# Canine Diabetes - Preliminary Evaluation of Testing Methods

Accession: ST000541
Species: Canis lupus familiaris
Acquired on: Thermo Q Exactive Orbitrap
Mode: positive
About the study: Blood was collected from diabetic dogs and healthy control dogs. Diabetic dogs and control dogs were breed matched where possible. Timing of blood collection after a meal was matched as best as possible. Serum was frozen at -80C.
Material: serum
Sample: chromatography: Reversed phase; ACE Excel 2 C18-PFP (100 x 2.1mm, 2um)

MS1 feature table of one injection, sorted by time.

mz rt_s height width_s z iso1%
129.0908 158 9.4e4 195 - -
169.0968 161 2.1e5 6 - -
146.1173 161 1.2e5 5 - -
158.0922 162 1.2e5 5 - -
294.1539 163 3.6e5 6 1 14
171.0759 163 7.5e4 4 - -
273.1074 163 1.1e5 5 - -
144.1016 165 3.7e5 9 1 8
149.9402 165 1.1e5 199 - -
174.1121 165 8.5e4 6 - -
152.9468 166 9.9e4 47 - -
131.9296 168 7.8e4 212 - -
113.0345 168 4.3e5 5 - -
245.0762 168 1.7e5 5 - -
171.5338 168 8.7e4 5 - -
97.5337 169 7.6e4 20 - -
111.0440 170 8.2e4 199 - -
169.0604 171 1.3e5 6 - -
121.0396 174 4.0e5 5 - -
161.0317 174 7.5e4 5 - -
280.0897 175 2.2e5 6 1 12
102.5182 175 7.5e4 50 - -
202.1069 175 1.9e5 5 - -
251.0744 175 9.1e4 6 - -
114.0549 178 5.4e5 6 1 6
160.1078 178 8.7e4 5 - -
142.9615 179 1.1e5 7 - -
126.0271 179 7.3e4 27 - -
294.1540 179 5.5e5 6 1 14
129.0656 179 3.5e5 5 - -
158.1537 180 1.2e5 8 - -
133.5203 182 1.7e5 6 - -
124.5151 182 1.4e5 6 - -
113.1073 182 9.3e4 8 - -
194.0841 183 1.0e5 5 - -
163.0027 184 9.1e4 47 - -
188.1277 185 3.4e5 7 1 10
116.1069 185 3.4e5 7 1 7
142.9614 185 1.1e5 6 - -
157.9736 185 2.2e5 201 - -
237.0863 185 1.8e5 5 - -
156.0653 189 1.9e5 6 1 9
185.0917 190 2.4e5 8 - -
129.9957 190 7.3e4 10 - -
143.0813 191 2.5e5 6 - -
142.9613 191 1.1e5 8 - -
160.9718 192 1.0e5 199 - -
113.0596 192 4.3e5 12 1 4
153.0519 192 4.0e5 8 1 6
131.0701 192 1.6e5 14 - -
142.9613 195 1.1e5 7 - -
214.1179 195 9.1e4 6 - -
344.1331 198 7.4e4 6 - -
88.5248 200 1.4e5 202 - -
129.0548 200 1.3e5 119 - -
162.0580 200 1.3e5 5 - -
194.0839 201 1.5e5 4 - -
190.0020 201 8.9e4 198 - -
141.0714 201 8.7e4 48 - -
110.0086 202 1.6e5 282 - -
171.0746 202 9.0e5 5 - -
83.0604 202 8.5e5 9 1 7
282.0050 202 2.0e5 5 - -
143.9585 202 1.6e5 299 - -
91.0536 202 1.6e5 5 - -
82.0263 202 1.1e5 178 - -
120.0559 202 1.0e5 9 - -
266.0328 203 7.5e5 5 1 11
147.0438 203 7.5e5 5 1 11
119.0490 203 7.2e5 5 1 8
210.0829 203 6.1e5 5 - -
220.0365 203 5.2e5 5 - -
363.1540 203 5.2e5 5 1 15
142.0955 203 4.8e5 5 - -
107.0486 203 3.4e5 5 - -
226.0450 203 2.4e5 5 - -
385.1357 203 2.1e5 3 - -
187.0972 203 1.5e5 5 - -
142.9616 203 1.4e5 10 - -
129.0643 203 1.1e5 5 - -
401.1003 203 8.6e4 5 - -
137.0595 203 8.3e4 6 - -
181.0735 203 7.8e4 4 - -
582.1742 203 7.4e4 3 - -
260.1603 204 1.4e5 5 - -
121.0647 204 1.2e5 5 - -
275.1089 204 9.5e4 5 - -
97.9684 204 7.9e4 204 - -
223.9878 204 1.2e5 221 - -
108.5363 204 9.2e4 9 - -
168.0628 205 1.7e5 6 - -
111.0391 205 1.6e5 9 - -
146.1174 207 4.2e5 6 - -
86.0601 207 1.1e5 171 - -
146.0810 208 2.5e5 9 - -
187.0395 208 1.6e5 5 - -
105.0032 212 2.7e5 137 - -
156.0418 212 1.8e5 197 - -
178.0472 212 9.2e4 6 - -
148.0965 213 1.9e5 6 - -
